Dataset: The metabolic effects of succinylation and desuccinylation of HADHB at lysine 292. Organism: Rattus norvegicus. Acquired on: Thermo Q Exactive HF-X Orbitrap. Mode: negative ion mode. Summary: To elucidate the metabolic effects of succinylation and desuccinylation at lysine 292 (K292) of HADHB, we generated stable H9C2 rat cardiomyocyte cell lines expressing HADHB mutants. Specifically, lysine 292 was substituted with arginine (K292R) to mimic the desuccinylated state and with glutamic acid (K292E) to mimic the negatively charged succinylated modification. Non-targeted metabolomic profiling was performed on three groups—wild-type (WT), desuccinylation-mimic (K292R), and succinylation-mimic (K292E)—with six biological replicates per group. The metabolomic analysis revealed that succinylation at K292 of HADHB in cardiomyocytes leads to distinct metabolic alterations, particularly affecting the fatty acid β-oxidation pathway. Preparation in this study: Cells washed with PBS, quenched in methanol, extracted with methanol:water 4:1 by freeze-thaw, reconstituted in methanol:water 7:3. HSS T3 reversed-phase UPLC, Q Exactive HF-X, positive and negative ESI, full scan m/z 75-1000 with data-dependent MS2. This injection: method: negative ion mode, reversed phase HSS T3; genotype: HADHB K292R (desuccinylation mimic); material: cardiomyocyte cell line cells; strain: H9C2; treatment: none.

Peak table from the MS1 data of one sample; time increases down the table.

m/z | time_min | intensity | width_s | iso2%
297.9448 | 1.91 | 6.7e5 | 25 | -
140.0344 | 1.91 | 6.1e5 | 135 | -
395.0785 | 1.91 | 4.5e5 | 10 | -
314.9782 | 1.91 | 3.7e5 | 8 | -
283.4540 | 1.92 | 2.6e6 | 72 | -
265.0934 | 1.92 | 1.7e6 | 5 | -
208.9300 | 1.92 | 1.1e6 | 25 | -
149.0459 | 1.92 | 1.1e6 | 171 | -
282.9562 | 1.92 | 8.3e5 | 8 | -
175.0139 | 1.92 | 4.6e5 | 7 | -
323.4368 | 1.92 | 4.1e5 | 6 | -
197.8075 | 1.93 | 8.1e5 | 19 | -
365.5176 | 1.93 | 4.8e5 | 3 | -
259.1300 | 1.93 | 3.7e5 | 5 | -
527.9701 | 1.95 | 1.3e6 | 79 | -
195.8101 | 1.95 | 6.3e5 | 21 | -
198.9747 | 1.95 | 5.6e5 | 19 | -
416.0567 | 1.95 | 5.1e5 | 7 | -
625.9482 | 1.95 | 4.6e5 | 8 | -
627.9199 | 1.95 | 3.6e5 | 7 | -
394.0733 | 1.96 | 2.7e6 | 12 | -
283.9543 | 1.96 | 9.1e5 | 16 | -
184.8855 | 1.96 | 4.2e5 | 19 | -
272.0886 | 1.97 | 5.0e5 | 15 | -
181.0087 | 1.97 | 3.9e5 | 9 | -
144.1018 | 1.98 | 6.3e5 | 8 | -
165.0313 | 1.98 | 6.0e5 | 10 | -
110.8977 | 1.98 | 4.9e5 | 14 | -
186.8645 | 1.98 | 4.7e5 | 19 | -
136.0654 | 1.98 | 4.5e5 | 10 | -
137.0715 | 2.00 | 1.0e6 | 13 | -
352.0636 | 2.00 | 7.4e5 | 10 | -
240.0834 | 2.00 | 7.1e5 | 8 | -
97.0648 | 2.00 | 5.1e5 | 13 | -
152.0015 | 2.00 | 4.5e5 | 33 | -
175.0612 | 2.00 | 3.9e5 | 8 | -
119.0240 | 2.00 | 3.6e5 | 5 | -
317.0833 | 2.01 | 1.1e6 | 7 | -
164.0642 | 2.01 | 7.2e5 | 4 | -
382.1087 | 2.01 | 6.6e5 | 6 | -
162.0480 | 2.01 | 4.6e5 | 34 | -
215.1982 | 2.01 | 4.2e5 | 13 | -
355.0826 | 2.01 | 4.0e5 | 9 | -
607.0774 | 2.01 | 3.8e5 | 7 | -
377.0325 | 2.02 | 5.5e5 | 14 | -
153.8676 | 2.02 | 4.3e5 | 19 | -
97.9726 | 2.02 | 4.0e5 | 12 | -
300.1069 | 2.03 | 5.4e6 | 7 | -
276.0605 | 2.03 | 5.2e6 | 7 | 35
459.1952 | 2.03 | 9.2e5 | 4 | -
618.9216 | 2.03 | 9.1e5 | 24 | -
281.0990 | 2.03 | 8.5e5 | 5 | -
157.0129 | 2.03 | 7.8e5 | 56 | -
436.0370 | 2.03 | 7.6e5 | 8 | -
318.0280 | 2.03 | 6.1e5 | 6 | -
170.0446 | 2.03 | 5.9e5 | 31 | -
337.0398 | 2.03 | 5.1e5 | 4 | -
686.1372 | 2.03 | 4.7e5 | 5 | -
154.0861 | 2.03 | 4.4e5 | 13 | -
143.0201 | 2.03 | 4.3e5 | 22 | -
330.1162 | 2.03 | 4.1e5 | 6 | -
420.0649 | 2.03 | 3.7e5 | 6 | -
146.0809 | 2.05 | 3.4e6 | 7 | -
109.0395 | 2.05 | 2.9e6 | 38 | -
437.2129 | 2.05 | 1.4e6 | 6 | -
396.0203 | 2.05 | 1.0e6 | 9 | -
458.0198 | 2.05 | 9.7e5 | 7 | -
334.0203 | 2.05 | 6.1e5 | 7 | -
110.0348 | 2.05 | 5.6e5 | 25 | -
169.0609 | 2.05 | 5.5e5 | 22 | -
154.0611 | 2.05 | 5.2e5 | 13 | -
303.0820 | 2.05 | 4.5e5 | 13 | -
93.0334 | 2.05 | 4.2e5 | 38 | -
87.0109 | 2.05 | 3.9e5 | 7 | -
130.0400 | 2.05 | 3.7e5 | 4 | -
96.9754 | 2.06 | 1.4e6 | 10 | -
271.4471 | 2.06 | 7.7e5 | 17 | -
388.5024 | 2.06 | 5.6e5 | 7 | -
301.9436 | 2.06 | 4.3e5 | 7 | -
103.0025 | 2.06 | 3.7e5 | 25 | -
308.9573 | 2.07 | 2.4e6 | 64 | -
280.9802 | 2.07 | 5.4e5 | 20 | -
136.8618 | 2.07 | 4.4e5 | 21 | -
149.0234 | 2.07 | 3.9e5 | 18 | -
166.0156 | 2.07 | 3.7e5 | 10 | -
245.1140 | 2.07 | 3.6e5 | 6 | -
234.9756 | 2.08 | 5.6e5 | 24 | -
640.9048 | 2.08 | 4.9e5 | 19 | -
80.9634 | 2.08 | 3.6e5 | 12 | -
156.0288 | 2.08 | 3.6e5 | 8 | -
296.9509 | 2.10 | 5.3e5 | 18 | -
272.4415 | 2.10 | 4.8e5 | 16 | -
185.0447 | 2.10 | 4.2e5 | 10 | -
524.9290 | 2.11 | 1.3e6 | 28 | -
147.0654 | 2.11 | 4.2e5 | 7 | -
118.0576 | 2.11 | 4.0e5 | 6 | -
503.9595 | 2.11 | 3.6e5 | 7 | -
123.0078 | 2.12 | 7.6e5 | 52 | -
100.0392 | 2.12 | 4.6e5 | 8 | -
376.0476 | 2.12 | 4.5e5 | 4 | -
79.9563 | 2.12 | 4.4e5 | 20 | -
261.9612 | 2.13 | 6.1e5 | 21 | -
514.2118 | 2.13 | 5.5e5 | 6 | -
595.8897 | 2.13 | 5.2e5 | 7 | -
549.9528 | 2.13 | 4.7e5 | 7 | -
297.4430 | 2.15 | 3.2e6 | 98 | -
107.0241 | 2.15 | 7.7e5 | 14 | -
91.0288 | 2.15 | 5.2e5 | 10 | -
221.0243 | 2.15 | 4.2e5 | 8 | -
394.8447 | 2.15 | 4.0e5 | 3 | -
96.9802 | 2.15 | 3.9e5 | 13 | -
113.0538 | 2.15 | 3.7e5 | 17 | -
180.0153 | 2.16 | 1.4e6 | 8 | -
86.0236 | 2.16 | 1.3e6 | 19 | -
97.0396 | 2.16 | 1.1e6 | 11 | -
155.0453 | 2.16 | 8.1e5 | 13 | -
82.0286 | 2.16 | 7.2e5 | 7 | -
227.1395 | 2.16 | 5.9e5 | 9 | -
155.0339 | 2.16 | 4.9e5 | 39 | -
124.0505 | 2.16 | 4.8e5 | 25 | -
197.0486 | 2.17 | 2.2e6 | 14 | -
403.5546 | 2.17 | 9.1e5 | 25 | -
119.0379 | 2.17 | 6.8e5 | 9 | -
160.8916 | 2.17 | 5.5e5 | 52 | -
116.9323 | 2.17 | 4.6e5 | 13 | -
372.1191 | 2.18 | 1.1e6 | 10 | -
410.0742 | 2.18 | 8.5e5 | 5 | -
132.0478 | 2.18 | 8.0e5 | 8 | -
382.0753 | 2.18 | 6.5e5 | 10 | -
194.0374 | 2.18 | 5.1e5 | 11 | -
174.0586 | 2.18 | 4.9e5 | 6 | -
348.0740 | 2.18 | 4.5e5 | 9 | -
282.9664 | 2.20 | 1.1e6 | 8 | -
282.2514 | 2.20 | 6.1e5 | 52 | -
463.9987 | 2.20 | 3.9e5 | 23 | -
289.5111 | 2.20 | 3.7e5 | 13 | -
179.0380 | 2.21 | 4.9e6 | 16 | -
230.0955 | 2.21 | 2.0e6 | 9 | -
386.0317 | 2.21 | 1.6e6 | 9 | -
521.2175 | 2.21 | 7.7e5 | 5 | -
344.0452 | 2.21 | 5.7e5 | 8 | -
80.9640 | 2.21 | 5.6e5 | 14 | -
449.2049 | 2.21 | 4.9e5 | 5 | -
135.0491 | 2.21 | 3.8e5 | 19 | -
324.0297 | 2.22 | 6.9e5 | 13 | -
426.0535 | 2.22 | 6.5e5 | 11 | -
146.0903 | 2.23 | 2.8e6 | 6 | -
416.2297 | 2.23 | 1.9e6 | 4 | -
147.0964 | 2.23 | 1.6e6 | 5 | -
438.2087 | 2.23 | 1.5e6 | 5 | -
176.0376 | 2.23 | 1.3e6 | 10 | -
96.9757 | 2.23 | 1.3e6 | 49 | -
224.1077 | 2.23 | 1.1e6 | 7 | -
497.1728 | 2.23 | 1.1e6 | 6 | -
383.5064 | 2.23 | 1.1e6 | 7 | -
327.0661 | 2.23 | 1.0e6 | 7 | -
289.1106 | 2.23 | 9.3e5 | 11 | -
164.1232 | 2.23 | 8.9e5 | 7 | -
390.1323 | 2.23 | 8.7e5 | 11 | -
305.0847 | 2.23 | 7.9e5 | 5 | -
223.1016 | 2.23 | 7.8e5 | 5 | -
162.1075 | 2.23 | 7.2e5 | 5 | -
739.0645 | 2.23 | 6.9e5 | 7 | -
282.0464 | 2.23 | 6.1e5 | 7 | -
243.0833 | 2.23 | 6.1e5 | 7 | -
156.0291 | 2.23 | 5.7e5 | 4 | -
169.0497 | 2.23 | 5.5e5 | 70 | -
142.0648 | 2.25 | 1.7e6 | 7 | -
265.0654 | 2.25 | 9.8e5 | 7 | -
407.1741 | 2.25 | 9.3e5 | 4 | -
320.1270 | 2.25 | 9.2e5 | 7 | -
448.0313 | 2.25 | 8.6e5 | 9 | -
119.0682 | 2.25 | 8.4e5 | 4 | -
206.1009 | 2.25 | 8.1e5 | 6 | -
304.1012 | 2.25 | 6.8e5 | 9 | -
257.2385 | 2.25 | 5.2e5 | 25 | -
261.0402 | 2.26 | 5.1e6 | 7 | 32
301.0581 | 2.26 | 3.9e6 | 7 | -
239.0594 | 2.26 | 3.8e6 | 7 | 29
429.1545 | 2.26 | 1.4e6 | 3 | -
554.1440 | 2.26 | 1.0e6 | 4 | -
768.0146 | 2.26 | 8.0e5 | 9 | -
94.0287 | 2.26 | 7.4e5 | 9 | -
240.1033 | 2.26 | 6.6e5 | 7 | -
380.9960 | 2.26 | 6.1e5 | 4 | -
221.0244 | 2.26 | 5.4e5 | 49 | -
116.0496 | 2.27 | 5.4e6 | 6 | -
323.0412 | 2.27 | 4.2e6 | 5 | -
285.0852 | 2.27 | 3.9e6 | 8 | -
225.0630 | 2.27 | 1.0e6 | 8 | -
492.1430 | 2.27 | 9.2e5 | 4 | -
149.0762 | 2.27 | 6.0e5 | 12 | -
159.0918 | 2.27 | 5.3e5 | 3 | -
428.0252 | 2.27 | 5.0e5 | 15 | -
174.0221 | 2.28 | 1.2e6 | 11 | -
402.1230 | 2.28 | 7.0e5 | 7 | -
159.8929 | 2.28 | 5.4e5 | 52 | -
153.0548 | 2.28 | 4.9e5 | 7 | -
424.1023 | 2.30 | 1.2e6 | 7 | -
229.1551 | 2.30 | 4.6e5 | 4 | -
